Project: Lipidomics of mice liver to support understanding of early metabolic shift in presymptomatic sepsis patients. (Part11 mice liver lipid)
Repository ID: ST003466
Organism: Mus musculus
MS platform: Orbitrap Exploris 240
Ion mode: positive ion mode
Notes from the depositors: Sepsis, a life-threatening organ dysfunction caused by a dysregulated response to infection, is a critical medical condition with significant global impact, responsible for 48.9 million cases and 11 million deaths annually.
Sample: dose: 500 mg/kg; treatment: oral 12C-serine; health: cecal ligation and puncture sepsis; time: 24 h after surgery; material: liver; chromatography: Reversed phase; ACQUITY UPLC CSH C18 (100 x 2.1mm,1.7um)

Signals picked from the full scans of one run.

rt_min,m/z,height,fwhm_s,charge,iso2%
2.78,552.403,2.3e5,6,1,-
2.78,421.195,1.6e5,4,1,-
2.79,455.334,1.6e5,5,1,-
2.79,415.342,1.4e5,4,1,-
2.80,343.263,3.2e5,4,1,-
2.82,360.290,1.9e5,4,1,-
2.84,295.300,1.7e5,5,1,-
2.88,379.319,1.6e5,5,1,-
2.91,628.195,8.1e5,5,1,41
2.98,312.363,3.1e5,5,1,-
3.00,747.593,3.6e5,3,-,-
3.00,443.268,2.8e5,4,1,-
3.00,770.668,1.4e5,3,1,-
3.00,367.227,1.2e5,3,-,-
3.00,806.553,1.2e5,12,1,-
3.00,763.566,1.2e5,3,-,-
3.01,371.241,3.7e5,5,1,-
3.02,588.418,7.0e5,4,1,8
3.02,515.329,6.8e5,3,1,-
3.02,214.918,3.0e5,55,-,-
3.02,560.387,2.4e5,5,1,-
3.10,319.263,5.7e5,4,1,-
3.11,533.237,1.8e5,7,-,-
3.11,495.230,1.4e5,7,-,-
3.12,875.520,2.7e5,5,-,-
3.12,876.526,2.4e5,5,1,-
3.12,370.368,2.0e5,4,-,-
3.12,579.244,2.0e5,7,-,-
3.12,595.208,2.0e5,7,-,-
3.12,760.648,1.9e5,4,-,-
3.12,284.295,1.6e5,5,-,-
3.12,543.193,1.5e5,5,-,-
3.12,1034.677,1.4e5,6,1,-
3.12,864.525,1.3e5,19,-,-
3.12,269.247,1.3e5,4,-,-
3.12,517.344,1.2e5,3,-,-
3.12,502.411,1.2e5,5,-,-
3.13,746.595,1.4e6,5,-,-
3.13,741.582,1.2e6,3,1,12
3.13,511.256,1.1e6,5,1,-
3.13,790.558,1.1e6,5,-,-
3.13,791.552,1.1e6,3,1,24
3.13,788.543,5.3e5,7,1,-
3.13,557.443,5.2e5,3,-,-
3.13,785.599,4.4e5,3,1,27
3.13,429.279,4.2e5,5,1,-
3.13,427.291,4.0e5,5,1,-
3.13,816.575,3.9e5,5,1,96
3.13,838.560,3.8e5,4,1,24
3.13,527.220,3.3e5,5,1,-
3.13,768.578,3.1e5,3,-,-
3.13,825.534,3.0e5,3,1,-
3.13,847.515,2.9e5,5,-,-
3.13,768.651,2.8e5,4,-,-
3.13,848.516,2.6e5,6,-,-
3.13,654.332,2.1e5,5,1,-
3.13,857.496,1.9e5,3,-,-
3.13,1006.719,1.7e5,6,1,-
3.13,573.226,1.6e5,5,-,-
3.13,861.533,1.6e5,4,-,-
3.13,460.258,1.5e5,5,-,-
3.13,859.539,1.4e5,4,-,-
3.13,725.611,1.4e5,4,-,-
3.13,805.571,1.3e5,3,-,-
3.13,1037.827,1.3e5,3,-,-
3.13,831.552,1.2e5,4,-,-
3.14,770.535,7.1e5,3,1,25
3.14,371.240,6.4e5,5,1,-
3.14,853.539,6.4e5,4,1,15
3.14,397.272,6.2e5,4,1,-
3.14,762.569,3.2e5,5,-,-
3.14,718.501,3.0e5,4,1,-
3.14,785.548,2.4e5,4,1,-
3.14,780.516,2.3e5,5,-,-
3.14,501.227,2.2e5,7,1,50
3.14,203.086,2.0e5,5,-,-
3.14,869.563,1.8e5,4,-,-
3.14,871.542,1.7e5,5,-,-
3.14,453.254,1.6e5,5,-,-
3.14,707.604,1.6e5,3,-,-
3.14,854.488,1.6e5,3,-,-
3.14,518.369,1.5e5,5,-,-
3.14,782.532,1.4e5,3,-,-
3.14,806.558,1.2e5,5,-,-
3.14,870.555,1.2e5,7,-,-
3.14,643.151,1.2e5,15,-,-
3.14,752.563,1.2e5,11,-,-
3.15,202.078,7.8e5,4,1,-
3.15,814.559,4.6e5,13,1,-
3.15,331.248,3.5e5,5,-,-
3.15,236.168,3.0e5,6,-,-
3.15,376.342,3.0e5,3,-,-
3.15,503.328,2.5e5,3,-,-
3.15,846.551,2.0e5,3,-,-
3.15,931.534,1.8e5,5,1,-
3.15,936.569,1.3e5,19,-,-
3.16,769.672,5.6e5,5,-,-
3.16,784.684,5.5e5,5,1,-
3.16,797.702,3.5e5,6,-,-
3.16,465.250,2.2e5,5,-,-
3.16,514.395,1.6e5,21,-,-
3.16,849.516,1.5e5,6,1,-
3.16,576.418,1.4e5,4,-,-
3.16,710.394,1.4e5,7,-,-
3.16,756.653,1.3e5,4,-,-
3.16,558.422,1.2e5,42,-,-
3.17,480.406,1.4e5,3,-,-
3.20,772.465,2.3e5,5,1,-
3.20,716.401,1.9e5,5,1,-
3.22,522.204,2.3e5,5,1,28
3.22,379.282,2.1e5,3,-,-
3.23,445.120,3.0e5,5,1,26
3.24,413.266,1.8e5,4,1,-
3.24,464.374,1.5e5,4,1,-
3.25,391.284,2.4e5,6,1,-
3.25,436.343,1.4e5,3,-,-
3.26,572.437,1.4e5,42,-,-
3.27,533.280,1.3e5,50,-,-
3.30,798.564,1.4e5,11,1,-
3.32,409.272,1.2e6,3,1,6
3.32,430.389,9.0e5,4,1,-
3.32,241.180,4.8e5,3,1,-
3.32,388.342,4.1e5,3,1,-
3.32,295.263,3.1e5,4,1,-
3.32,263.237,2.6e5,4,-,-
3.32,414.358,2.5e5,3,1,-
3.32,214.918,2.3e5,164,-,-
3.32,763.606,1.5e5,3,-,-
3.32,529.345,1.3e5,3,-,-
3.35,588.448,1.2e5,3,1,-
3.39,452.446,3.7e5,4,1,-
3.41,340.285,2.2e5,4,2,-
3.41,707.593,1.1e5,3,1,-
3.42,478.178,1.8e5,3,1,22
3.45,694.400,1.2e5,3,1,-
3.46,490.426,1.7e5,6,1,-
3.50,558.404,1.2e5,3,-,-
3.51,512.468,2.5e5,4,1,-
3.54,546.407,8.0e5,4,1,7
3.54,473.318,5.8e5,4,1,-
3.54,368.425,3.3e5,7,1,-
3.54,518.375,2.3e5,4,1,-
3.56,538.145,8.0e5,4,1,32
3.56,521.118,6.2e5,4,1,34
3.56,584.451,2.8e5,3,1,-
3.57,701.527,1.4e5,49,-,-
3.61,555.362,6.5e5,7,1,-
3.62,362.298,1.2e6,4,2,-
3.64,562.402,5.0e5,3,1,-
3.64,489.313,2.7e5,3,1,-
3.64,822.564,2.6e5,9,1,20
3.64,534.371,1.7e5,3,1,-
3.66,838.559,4.8e5,8,1,-
3.66,560.423,4.5e5,4,1,-
3.66,282.905,2.9e5,170,-,-
3.66,403.240,1.8e5,4,-,-
3.66,820.549,1.2e5,5,1,-
3.67,481.284,8.9e5,4,1,-
3.67,497.258,5.6e5,4,1,-
3.67,502.344,4.5e5,3,1,-
3.67,546.407,3.4e5,4,1,-
3.67,490.344,1.3e5,4,-,-
3.67,517.355,1.1e5,3,-,-
3.69,720.540,1.3e5,55,3,-
3.70,643.485,1.2e5,37,-,-
3.71,790.559,1.4e6,11,1,15
3.71,740.222,1.7e5,37,-,-
3.71,580.434,1.2e5,5,1,-
3.72,884.544,6.0e5,4,1,16
3.73,702.214,8.5e5,4,1,48
3.73,774.564,7.9e5,5,1,16
3.73,363.289,1.7e5,4,-,-
3.73,756.554,1.4e5,5,1,-
3.74,759.232,1.3e5,54,-,-
3.75,555.362,4.7e5,4,1,-
3.75,682.180,1.2e5,30,-,-
3.79,772.549,4.1e5,5,1,-
3.80,818.589,1.6e5,14,1,18
3.81,816.574,2.8e5,14,1,-
3.82,354.409,3.9e5,4,1,-
3.82,544.392,2.5e5,6,1,-
3.82,800.580,1.9e5,7,1,-
3.82,796.510,1.4e5,4,1,-
3.83,572.422,7.1e5,6,1,13
3.83,499.334,4.3e5,5,1,9
3.83,798.562,2.2e5,7,1,-
3.84,814.559,3.8e5,5,1,-
3.87,759.569,1.7e5,39,-,-
3.89,774.564,6.0e5,5,1,-
3.90,340.394,8.6e5,5,1,-
3.91,338.342,1.1e6,5,1,3
3.91,360.324,1.1e5,4,-,-
3.92,860.544,2.0e5,4,1,16
3.92,560.423,1.3e5,4,1,-
3.95,604.459,1.1e5,7,1,-
4.01,371.240,2.5e5,5,1,-
4.02,586.439,6.4e5,4,1,10
4.02,513.349,5.2e5,4,1,-
4.02,772.549,4.3e5,5,1,-
4.02,558.404,1.8e5,3,1,-
4.02,778.916,1.2e5,59,-,-
4.03,572.421,1.3e5,3,-,-
4.04,836.544,1.4e6,5,1,25
4.04,841.499,2.0e5,4,1,-
4.05,819.517,2.3e5,5,1,-
4.05,398.399,1.9e5,5,1,-
4.06,460.364,1.2e5,5,-,-
4.09,814.559,1.6e5,8,1,-
4.10,606.477,5.0e5,5,1,8
4.10,312.326,4.2e5,4,1,-
4.10,297.279,3.2e5,4,1,-
4.12,798.561,1.4e5,9,1,-
4.14,596.223,2.1e5,5,1,35
4.16,503.887,1.3e6,5,2,-
4.16,1006.768,3.2e5,5,1,22
4.16,336.261,1.6e5,5,3,-
4.21,752.523,1.9e5,6,1,-
4.23,606.477,1.3e5,5,1,-
4.24,817.945,1.2e5,38,-,-
4.26,812.544,2.3e5,5,1,-
4.33,726.531,4.7e5,5,1,14
4.33,670.468,4.4e5,5,1,12
4.33,576.466,2.9e5,5,1,-
4.34,612.163,2.7e5,8,-,-
4.34,822.565,1.9e5,8,1,-
4.34,698.499,1.9e5,5,1,-
4.38,613.164,1.5e5,9,-,-
4.38,814.558,1.4e5,11,-,-
4.40,503.887,4.8e5,5,2,-
4.40,778.539,4.7e5,6,1,14
4.40,1006.769,1.8e5,5,1,22
4.41,788.543,8.0e5,5,1,13
4.41,771.517,2.3e5,5,1,11
4.41,337.274,1.7e5,5,1,-
4.41,792.574,1.7e5,7,1,-
4.41,496.473,1.6e5,5,1,-
4.41,793.499,1.6e5,5,1,-
4.44,552.197,1.2e5,5,-,-
4.46,817.276,1.2e5,20,3,-
4.47,806.507,2.1e5,5,1,-
4.49,843.600,8.8e5,5,1,18
4.49,857.615,8.1e5,4,1,17
4.49,422.399,7.2e5,5,1,-
4.49,620.492,4.4e5,5,1,13
4.49,842.579,2.4e5,5,-,-
4.49,828.565,1.9e5,5,-,-
4.49,815.567,1.5e5,4,-,-
4.49,576.465,1.5e5,5,1,-
4.50,774.563,1.5e5,17,1,-
4.52,772.550,1.7e5,9,1,-
4.53,751.619,1.1e6,5,1,12
4.53,376.313,9.9e5,5,2,-
4.54,612.163,4.9e5,5,1,37
4.54,823.605,3.2e5,4,1,17
4.54,412.306,1.9e5,4,2,-
4.57,778.538,5.8e5,6,1,12
4.57,220.935,1.3e5,165,-,-
4.58,658.439,2.4e5,5,1,14
4.58,585.349,1.3e5,4,1,-
4.61,802.538,1.2e5,7,1,-
4.63,620.492,1.5e5,5,1,-
4.66,900.559,2.2e5,5,1,21
4.67,736.491,1.8e5,5,1,-
4.71,814.559,2.9e5,7,1,16
4.72,818.590,2.9e5,20,-,-
4.73,828.554,1.3e6,6,1,16
4.74,612.484,1.4e5,5,1,-
4.75,776.232,4.9e5,5,1,57
4.76,802.595,1.6e5,5,1,-
4.78,653.441,3.5e5,5,1,12
4.78,712.515,3.3e5,5,1,19
4.79,698.499,8.2e5,5,1,13
4.79,778.538,5.7e5,6,1,11
4.79,620.492,2.2e5,5,1,-
4.79,729.528,1.8e5,11,1,27
4.79,875.652,1.2e5,28,-,-
4.81,798.562,2.9e5,7,1,-
4.81,696.483,1.5e5,5,1,-
4.82,876.562,3.4e5,5,1,14
4.83,838.559,6.4e5,6,1,21
4.84,819.593,1.5e5,11,1,-
4.84,800.579,1.3e5,13,1,-
4.85,751.620,9.7e5,5,1,11
4.85,376.313,4.8e5,5,2,-
4.85,900.559,1.4e5,9,-,-
4.88,608.465,1.4e5,7,1,-
4.92,842.590,1.5e5,6,1,20
4.93,752.546,2.1e5,5,1,-
4.94,696.483,2.4e5,4,1,-
4.96,802.595,1.2e5,7,1,-
4.97,430.653,1.6e5,5,3,-
4.97,776.520,1.2e5,8,1,-
4.98,645.476,3.4e5,7,2,-
4.99,856.305,1.2e5,48,-,-
5.02,786.507,1.1e6,5,1,16
5.02,878.569,4.4e5,6,1,22
5.05,826.536,1.3e5,7,1,-
5.06,288.922,2.6e5,151,-,-
5.08,675.543,4.3e5,7,1,10
5.08,429.373,3.9e5,6,1,14
5.08,448.391,1.5e5,5,1,-
5.09,772.549,5.1e5,6,1,20
5.09,590.481,3.6e5,6,1,9
5.09,469.365,3.5e5,5,1,14
5.15,814.559,1.5e5,6,-,-
5.17,900.559,3.5e5,6,1,25
5.18,788.544,5.4e5,7,1,-
5.18,672.454,1.5e5,14,1,-
5.19,599.503,1.3e5,6,-,-
5.19,719.360,1.1e5,3,-,-
5.21,650.470,1.7e5,6,-,-
5.21,830.569,1.5e5,9,1,-
5.22,690.018,1.7e5,4,-,-
5.22,690.269,1.3e5,8,-,-
5.22,645.977,1.3e5,8,-,-
5.22,938.512,1.2e5,4,1,-
5.23,202.078,1.3e6,10,1,-
5.23,818.510,2.6e5,5,-,-
5.23,742.539,1.9e5,9,-,-
5.23,894.665,1.4e5,6,1,-
5.23,916.469,1.2e5,7,-,-
5.24,864.505,5.0e5,6,1,-
5.24,203.086,2.9e5,10,-,-
5.24,932.494,2.8e5,4,1,-
5.24,646.477,2.2e5,8,-,-
5.24,748.547,1.9e5,6,-,-
5.24,409.754,1.9e5,4,-,-
5.24,743.541,1.5e5,10,-,-
5.24,232.928,1.5e5,132,-,-
5.24,854.478,1.4e5,7,-,-
5.24,676.009,1.3e5,8,-,-
5.24,1000.481,1.2e5,5,-,-
5.24,922.478,1.2e5,5,-,-
5.24,875.987,1.2e5,11,-,-
5.26,819.512,2.3e5,5,-,-
5.26,870.524,2.2e5,5,1,-
5.26,634.201,1.5e5,5,-,-
5.26,716.437,1.2e5,22,-,-
5.26,766.538,1.2e5,10,1,-
5.27,634.507,2.4e5,7,1,-
5.27,798.564,1.8e5,8,1,-
5.27,914.347,1.5e5,24,-,-
5.27,894.999,1.4e5,18,-,-
5.28,350.892,2.2e5,148,-,-
5.28,645.475,1.8e5,8,-,-
5.28,590.481,1.3e5,4,-,-
5.30,701.559,7.7e5,7,1,9
5.30,712.491,3.6e5,7,1,-
5.31,462.147,5.9e5,7,1,37
5.31,830.494,5.5e5,6,1,23
5.31,773.532,3.2e5,6,1,-
5.31,795.514,1.6e5,5,1,-
5.32,790.558,8.1e5,6,1,19
5.32,445.120,4.2e5,7,1,22
5.32,926.575,1.5e5,5,1,-
5.33,826.536,6.1e5,6,1,19
5.33,846.460,2.7e5,7,1,-
5.33,426.431,2.1e5,5,1,-
5.33,868.441,1.7e5,6,1,-
5.33,836.524,1.5e5,6,1,-
5.33,852.475,1.4e5,6,1,-
5.33,914.681,1.2e5,14,-,-
5.37,675.758,1.2e5,3,-,-
5.37,784.490,1.1e5,7,-,-
5.38,762.507,1.1e6,7,1,13
5.39,704.522,4.7e5,10,1,-
5.40,684.454,3.9e5,6,1,17
5.40,611.365,2.4e5,5,1,-
5.41,656.426,1.4e5,5,1,-
5.45,834.528,4.8e5,8,1,-
5.46,419.314,1.6e5,8,-,-
5.49,630.545,1.8e5,5,1,-
5.49,557.457,1.8e5,5,1,-
5.49,880.581,1.4e5,7,-,-
5.51,897.481,8.7e5,5,1,17
5.51,903.497,3.6e5,7,1,18
5.51,965.467,3.2e5,6,1,20
5.51,837.620,2.7e5,7,1,30
5.51,736.491,2.2e5,7,1,-
5.52,905.593,1.7e5,5,-,-
5.52,1033.455,1.2e5,7,-,-
5.53,1034.798,1.9e5,6,1,27
5.54,517.903,6.9e5,6,2,-
5.60,768.554,1.0e6,9,1,16
5.60,760.492,4.3e5,7,1,-
5.60,782.470,1.7e5,5,1,-
5.60,245.100,1.3e5,64,-,-
5.61,650.469,1.3e5,5,1,-
5.62,660.489,1.2e5,23,-,-
5.63,982.509,1.6e5,8,-,-
5.64,300.145,4.3e5,109,-,-
5.64,914.523,2.5e5,7,1,-
5.64,831.676,1.9e5,5,-,-
5.64,844.443,1.5e5,11,-,-
5.64,719.036,1.5e5,7,-,-
5.64,748.213,1.3e5,14,3,-
5.64,543.842,1.2e5,3,-,-
5.65,528.411,1.9e5,95,-,-
5.65,331.248,1.6e5,8,-,-
5.65,434.762,1.5e5,5,2,-
